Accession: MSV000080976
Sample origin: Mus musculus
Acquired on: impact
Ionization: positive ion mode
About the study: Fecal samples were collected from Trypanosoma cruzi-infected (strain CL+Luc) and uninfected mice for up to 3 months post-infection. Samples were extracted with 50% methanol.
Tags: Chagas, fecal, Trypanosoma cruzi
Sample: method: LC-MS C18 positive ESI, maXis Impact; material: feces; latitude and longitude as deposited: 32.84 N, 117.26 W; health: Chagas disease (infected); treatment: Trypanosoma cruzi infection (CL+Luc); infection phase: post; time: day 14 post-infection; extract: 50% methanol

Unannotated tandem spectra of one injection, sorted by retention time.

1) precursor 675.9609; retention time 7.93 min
<peaks>
117.097,999;
672.449,486;
175.136,459;
233.176,340;
347.168,339;
133.091,321;
405.213,302;
186.127,269;
313.202,269;
521.296,259;
649.432,255;
255.162,246;
157.125,245;
331.209,224;
637.388,224;
87.050,213;
672.944,211;
649.939,204;
103.044,203;
165.083,190;
157.109,182;
447.288,173;
115.082,169;
371.235,136;
638.382,136
</peaks>

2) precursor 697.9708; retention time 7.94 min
<peaks>
694.465,999;
117.098,665;
694.966,627;
695.459,390;
175.139,364;
233.180,359;
681.407,287;
507.273,253;
186.129,242;
333.158,231;
693.965,210;
331.211,196;
671.438,192;
391.200,191;
449.251,186;
447.293,184;
664.905,183;
694.397,176;
87.051,160;
103.044,146;
157.110,146;
255.159,144;
672.450,140;
565.341,138;
623.343,127
</peaks>

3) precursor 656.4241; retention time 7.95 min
<peaks>
656.424,999;
117.097,41;
233.179,26;
175.139,22;
593.351,21;
627.421,21;
651.393,18;
419.227,18;
103.046,17;
535.308,14;
620.408,14;
389.251,14;
157.110,13;
361.187,12;
620.915,12;
303.148,11;
313.205,11;
87.051,11;
477.273,11;
99.087,10;
205.114,10;
447.290,9;
652.404,9;
627.919,8;
108.094,8;
596.056,8;
343.175,8;
255.164,7
</peaks>

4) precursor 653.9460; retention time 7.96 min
<peaks>
117.097,999;
175.138,777;
627.921,365;
650.441,305;
233.180,303;
650.940,301;
103.044,299;
651.398,274;
361.185,260;
627.418,245;
186.126,224;
131.077,222;
99.087,218;
389.252,218;
303.150,191;
535.308,187;
419.235,180;
313.208,177;
108.094,170;
331.216,170;
157.128,162;
371.244,154;
205.114,151;
115.079,138;
477.269,135;
593.349,127;
87.051,125;
563.373,124
</peaks>

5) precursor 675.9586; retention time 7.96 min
<peaks>
117.098,999;
672.449,667;
233.179,617;
103.045,511;
672.958,474;
175.136,407;
637.378,351;
649.937,312;
405.214,310;
87.050,260;
157.112,251;
579.336,249;
463.251,243;
521.293,228;
487.325,210;
649.439,189;
313.198,187;
163.099,185;
347.169,181;
131.076,177;
447.292,175;
331.214,172;
638.380,172;
186.131,170;
671.945,170;
99.088,158;
642.409,147
</peaks>

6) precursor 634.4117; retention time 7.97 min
<peaks>
634.410,999;
175.141,27;
117.096,26;
103.045,21;
337.238,20;
233.183,16;
433.242,16;
605.909,15;
157.109,14;
389.256,13;
375.206,12;
549.331,12;
598.896,11;
631.403,11;
545.365,11;
99.085,11;
331.210,11;
598.394,11;
313.203,10;
577.389,10;
353.230,10;
550.332,10;
79.072,9;
605.405,9;
607.359,9;
197.114,9;
255.161,8;
576.708,8
</peaks>

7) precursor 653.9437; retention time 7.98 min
<peaks>
175.138,999;
117.096,826;
650.435,502;
419.227,480;
651.384,465;
361.190,419;
627.414,398;
255.161,386;
535.315,380;
652.381,342;
593.349,332;
103.044,328;
627.933,325;
99.087,311;
477.264,311;
233.177,294;
186.128,280;
157.125,271;
303.141,263;
536.318,259;
371.242,252;
650.938,252;
447.299,238;
215.162,236;
331.211,227;
628.422,227;
291.219,219;
115.080,200
</peaks>

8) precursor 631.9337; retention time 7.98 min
<peaks>
117.097,999;
175.138,755;
491.282,388;
605.408,346;
87.051,267;
375.200,257;
549.326,257;
550.333,224;
433.245,211;
133.091,204;
607.364,204;
628.916,204;
389.254,196;
429.286,195;
447.295,193;
186.131,191;
255.159,191;
605.911,190;
157.127,182;
81.040,179;
628.410,179;
99.085,170;
317.164,166;
605.364,166;
233.178,159;
629.354,148;
598.893,146;
291.221,140
</peaks>

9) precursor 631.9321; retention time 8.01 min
<peaks>
117.097,999;
175.136,487;
433.246,385;
491.280,368;
605.401,350;
549.323,316;
233.177,306;
317.160,302;
605.909,285;
157.108,279;
628.428,260;
371.240,254;
103.047,252;
375.203,248;
157.129,237;
313.203,225;
629.416,225;
389.258,221;
186.129,191;
99.087,177;
161.086,164
</peaks>

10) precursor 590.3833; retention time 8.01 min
<peaks>
590.382,999;
554.372,294;
554.877,190;
555.373,74;
117.096,71;
505.329,47;
175.139,47;
313.204,45
</peaks>

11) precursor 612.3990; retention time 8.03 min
<peaks>
612.398,999;
117.098,46;
583.897,33;
583.390,30;
447.260,20;
131.077,20;
157.125,18;
389.214,18;
117.061,17;
108.093,16;
291.222,16;
175.141,15;
101.106,14
</peaks>

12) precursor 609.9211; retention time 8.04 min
<peaks>
583.397,999;
607.060,759;
117.098,490;
583.896,365;
606.409,351;
175.139,349;
606.724,328;
131.076,266;
389.216,261;
505.299,236;
563.339,229;
117.064,224;
255.161,215;
389.260,215;
233.177,201;
447.262,194
</peaks>

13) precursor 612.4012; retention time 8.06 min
<peaks>
612.397,999;
583.392,65;
117.098,37;
389.217,27;
563.350,24;
389.248,22;
447.255,21;
157.127,18;
583.902,17;
485.369,15;
371.237,15;
505.310,15;
448.260,13;
313.197,13;
99.088,13
</peaks>

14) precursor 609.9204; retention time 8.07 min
<peaks>
583.397,999;
117.096,860;
175.136,577;
389.223,464;
606.409,459;
505.296,456;
606.908,404;
117.060,401;
313.204,346;
233.179,328;
389.258,304;
583.892,301;
607.067,289;
447.256,280;
331.175,270;
326.223,268;
118.102,260;
607.389,246;
584.400,231;
564.354,220;
448.270,205;
607.340,205;
608.375,205
</peaks>

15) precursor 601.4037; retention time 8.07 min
<peaks>
337.209,999;
325.215,211;
338.212,208;
355.217,190;
319.199,179;
525.855,105;
599.386,91;
117.060,90;
597.876,89;
117.096,89;
563.345,77;
337.175,74;
564.356,68;
175.141,58;
447.257,58;
389.218,54;
505.312,53;
341.198,50;
562.372,44;
339.214,42
</peaks>

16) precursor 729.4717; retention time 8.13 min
<peaks>
729.471,999;
117.097,54;
175.139,52;
115.082,36;
233.180,29;
565.325,26;
449.238,26;
623.364,26;
186.131,25;
313.202,24;
133.091,21;
157.110,21;
681.408,18;
389.254,17;
99.086,15;
255.162,13;
507.284,13;
103.045,13;
700.957,13;
331.207,13;
563.370,12;
447.299,12;
215.149,11;
621.419,11;
389.186,11;
333.149,11;
679.463,10;
158.081,10
</peaks>

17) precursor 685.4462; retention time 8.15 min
<peaks>
685.446,999;
117.098,35;
175.139,35;
186.131,26;
233.179,26;
87.052,21;
361.187,20;
593.354,19;
419.231,17;
477.270,16;
535.310,16;
389.246,16;
255.162,16;
656.442,16;
115.081,15;
103.045,14;
157.110,14;
651.387,14;
652.396,13;
99.086,12;
447.294,12;
157.128,11;
131.077,11;
176.140,11;
313.202,10;
331.213,10;
656.943,10;
215.150,9
</peaks>

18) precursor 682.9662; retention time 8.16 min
<peaks>
117.097,999;
175.137,710;
157.109,324;
233.179,297;
656.446,297;
389.257,293;
477.270,292;
186.129,278;
651.394,261;
679.952,257;
157.130,230;
313.199,218;
447.297,217;
679.461,206;
593.359,204;
361.182,192;
205.116,188;
656.943,180;
429.281,176;
331.208,174;
115.083,173;
99.083,170;
103.047,169;
419.221,150;
535.315,143;
291.226,121;
172.101,118;
177.115,118
</peaks>

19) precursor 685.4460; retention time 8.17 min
<peaks>
685.445,999;
117.097,53;
175.138,27;
593.352,24;
651.395,23;
389.252,23;
313.205,20;
419.228,19;
99.087,18;
361.190,17;
447.297,17;
535.316,16;
477.269,15;
656.448,14;
233.180,14;
205.112,12;
652.392,11;
656.936,11;
103.044,11;
536.307,11;
331.217,11;
157.124,9;
594.359,9;
115.082,9;
563.376,8;
390.259,8;
186.128,8;
131.075,7
</peaks>

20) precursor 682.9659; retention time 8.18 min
<peaks>
117.098,999;
679.457,724;
175.140,708;
103.044,673;
157.129,532;
389.256,502;
157.107,494;
477.274,451;
593.353,449;
186.127,446;
656.439,395;
419.237,382;
233.179,361;
87.051,331;
361.188,320;
371.243,320;
656.949,318;
651.396,310;
679.956,305;
99.086,299;
535.306,283;
108.093,280;
447.295,238;
173.105,227;
255.160,224;
680.462,222;
594.358,219;
657.459,219
</peaks>

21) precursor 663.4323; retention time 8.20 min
<peaks>
663.431,999;
103.046,43;
117.097,34;
157.109,26;
186.129,23;
433.242,23;
549.322,22;
634.432,20;
175.138,20;
115.081,19;
375.202,19;
607.372,16;
233.178,16;
131.077,16;
317.160,15;
389.253,15;
447.296,15;
491.277,15;
331.212,15;
99.086,14;
313.203,14;
371.242,13;
661.464,12;
255.163,10;
563.380,9;
621.406,9;
118.102,9;
492.289,8
</peaks>

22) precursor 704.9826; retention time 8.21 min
<peaks>
701.473,999;
701.973,559;
184.076,504;
117.097,493;
423.325,409;
233.184,317;
131.075,295;
115.082,272;
175.138,256;
702.466,219;
678.963,211;
695.420,192;
157.134,190;
97.072,180;
703.429,180;
331.207,178;
289.130,172;
163.102,168;
313.202,160;
579.337,156
</peaks>

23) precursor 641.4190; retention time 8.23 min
<peaks>
641.417,999;
117.098,83;
612.425,79;
612.919,59;
175.139,41;
99.086,38;
563.334,34;
157.128,29;
581.719,26;
87.051,23;
447.251,23;
233.178,22;
429.277,22;
313.197,20;
108.092,19;
117.059,18;
621.412,18
</peaks>

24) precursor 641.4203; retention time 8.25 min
<peaks>
641.419,999;
117.097,55;
612.416,51;
612.917,39;
175.139,36;
389.218,29;
621.381,27;
313.205,26;
447.258,25;
99.087,24;
117.060,22;
505.297,19;
331.174,17;
389.254,17;
233.178,16;
563.340,15;
186.130,15;
622.403,15;
87.049,14;
131.077,13;
115.081,11
</peaks>

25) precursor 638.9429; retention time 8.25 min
<peaks>
612.423,999;
175.139,838;
635.937,749;
447.260,745;
635.413,719;
563.344,669;
117.098,639;
612.926,631;
331.176,626;
581.383,605;
389.252,563;
186.128,520;
87.050,474;
133.093,449;
636.068,390;
637.432,381;
371.242,360;
621.384,360;
564.339,347;
233.179,343;
605.410,339;
99.086,334;
487.326,330;
389.214,326
</peaks>

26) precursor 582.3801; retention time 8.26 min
<peaks>
582.381,999;
117.097,169;
447.302,138;
175.137,118;
371.241,107;
563.375,85;
115.080,79;
313.201,74;
331.209,72;
539.314,71;
579.691,65;
505.334,64;
580.354,64;
389.247,61;
133.091,60;
397.377,60;
579.380,59;
455.274,57
</peaks>

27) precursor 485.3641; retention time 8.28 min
<peaks>
485.365,999;
483.381,121
</peaks>

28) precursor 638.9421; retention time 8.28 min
<peaks>
581.247,999;
612.415,961;
117.098,882;
612.918,699;
635.426,658;
637.305,597;
175.139,510;
563.348,480;
447.274,451;
635.735,451;
505.314,443;
337.028,434;
157.107,379;
99.089,373;
186.124,355;
622.407,332;
613.411,320;
389.214,318;
389.256,309;
621.387,285;
157.126,282;
564.356,282;
233.177,259;
313.204,256;
610.385,253;
636.385,253;
233.139,250;
393.089,233
</peaks>

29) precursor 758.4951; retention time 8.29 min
<peaks>
758.494,999;
117.097,80;
175.138,78;
157.109,42;
233.177,35;
623.371,33;
389.252,32;
681.405,27;
333.159,26;
186.129,23;
565.327,21;
739.443,21;
313.205,20;
103.047,20;
391.193,20;
159.146,19;
563.378,18;
447.303,18;
108.093,16;
729.996,15;
505.336,15;
331.215,15;
722.489,15;
291.224,14;
449.240,13;
467.312,13;
215.153,13;
131.076,11
</peaks>

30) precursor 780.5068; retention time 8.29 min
<peaks>
780.507,999;
117.097,72;
778.874,56;
175.139,45;
186.131,40;
108.093,37;
389.252,36;
157.109,34;
233.176,33;
99.086,32;
725.432,31;
331.210,26;
667.394,26;
435.224,25;
447.288,25;
115.082,24;
180.095,22;
551.303,21;
255.158,20;
609.343,18;
215.152,17;
563.375,16;
131.078,16;
377.180,15;
347.180,15;
506.344,14;
744.995,14;
493.268,13
</peaks>

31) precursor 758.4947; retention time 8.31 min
<peaks>
758.494,999;
117.098,79;
175.139,64;
233.182,35;
186.130,33;
507.279,33;
157.107,30;
739.453,29;
447.295,28;
505.339,26;
115.081,26;
99.087,25;
389.247,24;
681.405,22;
623.361,21;
157.125,20;
87.051,19;
103.047,18;
545.370,18;
158.077,18;
449.234,17;
371.242,17;
740.445,17;
313.204,16;
333.152,16;
565.315,16;
255.160,15;
131.077,14
</peaks>

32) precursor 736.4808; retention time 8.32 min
<peaks>
736.480,999;
117.097,61;
175.139,59;
157.128,28;
389.259,27;
233.177,26;
157.110,26;
695.424,26;
405.208,23;
313.201,22;
637.387,22;
99.088,21;
103.046,20;
579.334,20;
447.288,18;
186.127,16;
463.259,16;
215.154,16;
563.380,15;
505.336,15;
131.074,14;
108.093,13;
429.283,12;
87.052,11;
545.362,11;
176.140,11;
331.215,11;
371.237,10
</peaks>

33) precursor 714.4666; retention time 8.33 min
<peaks>
714.466,999;
117.097,46;
175.137,38;
186.131,26;
157.127,23;
709.433,21;
535.309,20;
447.297,20;
157.110,20;
389.251,19;
651.387,19;
593.348,19;
103.044,19;
361.189,19;
419.224,18;
505.338,17;
115.081,17;
685.464,17;
477.268,16;
710.442,16;
685.965,14;
99.087,14;
87.051,13;
131.078,11;
81.038,11;
205.109,11;
118.100,10;
303.142,8
</peaks>

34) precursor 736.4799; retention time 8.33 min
<peaks>
736.479,999;
117.097,76;
175.138,53;
695.415,36;
233.180,29;
389.253,28;
99.089,27;
521.293,24;
186.129,23;
505.341,22;
157.111,19;
291.220,18;
157.126,18;
103.047,18;
447.295,17;
347.176,17;
696.434,17;
463.250,16;
215.148,16;
405.215,16;
637.382,16;
563.378,15;
313.203,14;
707.482,14;
331.214,13;
579.339,13;
487.333,13;
621.421,13
</peaks>

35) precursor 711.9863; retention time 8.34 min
<peaks>
117.096,999;
175.136,644;
419.229,544;
709.449,540;
708.461,489;
477.274,479;
593.348,457;
233.179,418;
157.108,402;
103.046,357;
361.184,336;
99.087,328;
447.298,328;
186.129,322;
652.398,318;
535.314,314;
685.966,310;
157.128,308;
108.093,306;
651.388,300;
389.254,265;
81.037,251;
306.282,249;
710.428,243;
205.110,228;
563.380,228;
137.113,210;
313.199,206
</peaks>

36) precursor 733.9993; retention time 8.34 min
<peaks>
117.097,999;
730.493,631;
175.140,502;
157.126,428;
233.180,374;
637.376,370;
389.253,311;
99.086,289;
463.254,284;
405.207,272;
447.294,239;
131.076,236;
563.372,228;
521.292,210;
731.000,207;
579.344,185;
115.083,180;
103.044,179;
176.142,179;
215.148,179;
730.001,174;
255.161,173;
87.051,161;
505.335,161;
707.973,156;
429.282,153;
695.424,153;
679.444,146
</peaks>

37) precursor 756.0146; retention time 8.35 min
<peaks>
752.508,999;
753.005,774;
117.097,455;
751.998,280;
233.177,252;
753.513,236;
186.130,231;
175.138,227;
157.110,225;
157.128,196;
115.081,195;
103.045,184;
99.086,163;
133.092,145;
681.397,129;
389.251,123;
739.445,112;
507.281,104;
563.371,104;
753.153,101;
87.052,96;
108.093,83;
623.372,83;
313.205,80
</peaks>

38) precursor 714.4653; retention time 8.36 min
<peaks>
714.466,999;
117.098,51;
389.250,32;
447.293,29;
361.187,29;
175.138,28;
103.045,27;
593.351,26;
651.392,26;
477.267,24;
233.180,24;
709.435,23;
99.087,21;
157.110,20;
505.341,17;
419.232,17;
535.308,16;
685.465,15;
186.127,14;
115.080,14;
255.160,14;
371.240,11;
87.050,11;
108.090,11;
172.099,11;
205.114,10;
685.980,10;
331.213,10
</peaks>

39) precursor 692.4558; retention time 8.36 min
<peaks>
692.452,999;
117.098,44;
175.138,32;
447.290,30;
233.178,30;
103.046,30;
313.199,28;
665.410,23;
491.282,21;
375.205,21;
157.111,20;
607.372,19;
663.451,19;
389.254,18;
549.326,18;
87.052,16;
99.087,13;
371.243,13;
630.753,13;
433.250,12;
291.226,11;
317.153,10;
131.076,10;
186.129,10;
563.377,10;
505.324,10;
608.368,10;
108.092,9
</peaks>

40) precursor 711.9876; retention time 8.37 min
<peaks>
117.098,999;
709.452,667;
708.484,474;
175.139,390;
651.397,362;
157.109,344;
313.207,340;
593.349,337;
685.460,327;
535.303,305;
708.785,300;
419.223,298;
361.187,266;
710.443,261;
477.268,254;
447.287,237;
389.254,213;
536.318,208;
233.179,207;
186.129,196;
505.334,195;
99.086,191;
103.046,183;
81.038,176;
108.091,173;
709.110,173;
708.971,164;
707.980,161
</peaks>

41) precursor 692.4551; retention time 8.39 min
<peaks>
692.453,999;
117.098,52;
186.129,39;
175.137,38;
99.087,26;
665.408,26;
375.204,25;
447.292,24;
433.245,24;
389.255,24;
157.127,22;
233.178,19;
549.329,19;
491.284,18;
607.365,17;
505.334,17;
317.159,16;
313.205,14;
115.081,13;
103.045,12;
255.159,12;
157.109,12;
663.947,12;
689.439,12;
331.211,12;
371.239,11;
176.144,10;
685.094,10
</peaks>

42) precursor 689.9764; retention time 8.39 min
<peaks>
117.098,999;
175.138,538;
389.252,396;
157.128,351;
103.046,348;
233.183,346;
375.202,336;
549.322,318;
665.410,283;
99.087,271;
371.243,257;
115.082,237;
447.296,223;
186.130,216;
433.253,210;
563.381,210;
81.038,208;
108.092,201;
663.448,198;
313.202,185;
635.084,175;
179.103,174;
492.282,171;
666.418,161;
206.147,158;
331.213,156;
491.285,154;
663.951,145
</peaks>

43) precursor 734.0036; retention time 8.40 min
<peaks>
730.494,999;
730.991,661;
117.097,602;
175.137,459;
729.990,441;
447.294,314;
679.448,267;
157.129,263;
233.177,244;
115.080,220;
731.488,206;
137.111,194;
695.417,183;
81.041,155;
99.088,150;
131.076,149;
313.200,146;
347.170,146;
133.091,142;
621.383,130;
306.283,124;
118.099,123;
730.423,121;
108.094,120;
389.259,118;
405.217,112
</peaks>

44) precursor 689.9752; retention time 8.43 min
<peaks>
117.096,999;
175.139,901;
686.459,669;
433.239,469;
157.118,399;
375.207,348;
686.963,342;
665.416,340;
630.425,322;
233.179,317;
103.046,268;
133.091,265;
687.458,265;
313.202,247;
549.317,247;
666.408,247;
331.212,234;
663.976,229;
118.103,224;
663.483,209;
630.083,206;
108.091,201;
685.963,201
</peaks>

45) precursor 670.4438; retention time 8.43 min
<peaks>
670.439,999;
117.097,74;
157.127,40;
175.139,39;
621.383,33;
641.445,30;
233.180,30;
389.253,28;
447.259,28;
255.164,27;
505.304,25;
447.297,21;
186.127,21;
389.217,20;
81.038,17;
87.049,17;
313.201,17;
563.339,15;
103.044,13;
667.403,13;
59.058,13;
233.144,13;
641.941,13;
487.322,12
</peaks>

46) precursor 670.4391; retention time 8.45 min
<peaks>
670.441,999;
117.097,50;
389.225,29;
563.341,28;
175.139,27;
331.211,25;
505.296,25;
621.387,23;
447.265,23;
641.439,19;
87.052,18;
233.178,17;
641.938,16;
157.109,16;
642.452,14;
564.352,13;
313.202,12;
564.396,10;
215.169,10;
99.085,9;
661.437,9;
133.091,9;
371.244,9;
117.061,9;
255.158,9;
331.178,8
</peaks>

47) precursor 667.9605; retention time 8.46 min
<peaks>
665.098,999;
664.764,814;
665.430,694;
641.436,432;
117.096,361;
233.179,304;
641.943,292;
447.259,291;
175.136,245;
563.336,237;
389.255,215;
99.086,184;
389.214,180;
186.131,178;
665.763,175;
133.092,166;
621.398,165;
664.468,162;
505.329,157;
634.940,146;
642.441,143;
157.127,142;
117.060,134;
610.072,130;
331.210,116;
605.745,116;
176.143,114;
115.080,112
</peaks>

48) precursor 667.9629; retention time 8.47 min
<peaks>
665.097,999;
664.767,934;
665.435,720;
665.764,510;
117.096,412;
641.436,355;
505.307,352;
664.450,320;
389.219,297;
175.136,249;
641.944,241;
447.292,236;
157.111,204;
563.352,198;
233.175,186;
117.062,185;
621.387,164;
331.216,158;
448.264,154;
664.950,147;
642.442,146;
99.087,145;
133.092,132;
371.245,130;
506.314,114;
137.113,110;
115.083,109;
186.129,109
</peaks>

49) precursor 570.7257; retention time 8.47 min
<peaks>
389.254,999;
447.291,925;
567.335,707;
300.297,577;
393.217,559;
282.283,522;
175.137,503;
131.077,451;
313.201,429;
498.312,389;
411.242,385;
371.240,374;
233.182,333;
460.810,322;
563.371,314;
451.249,307;
353.214,292
</peaks>

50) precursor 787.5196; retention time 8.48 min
<peaks>
787.513,999;
117.096,87;
175.138,67;
233.181,55;
186.131,49;
389.253,39;
157.128,36;
681.407,36;
739.437,35;
391.197,31;
505.341,28;
447.295,26;
99.087,25;
313.203,25;
115.082,24;
449.239,23;
507.289,21;
157.110,20;
623.364,19;
158.080,19;
255.162,18;
331.214,17;
371.251,15;
621.411,15;
118.102,14;
565.313,14;
563.334,14;
563.382,14
</peaks>

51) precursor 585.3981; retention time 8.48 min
<peaks>
389.255,999;
583.376,832;
582.380,826;
582.885,762;
519.262,739;
371.244,624;
583.888,612;
255.163,595;
447.297,577;
505.337,554;
87.052,531;
404.237,531;
331.214,525;
133.091,502;
117.096,491;
549.346,491;
585.399,485;
563.388,479;
495.281,468;
313.197,456;
433.275,456
</peaks>
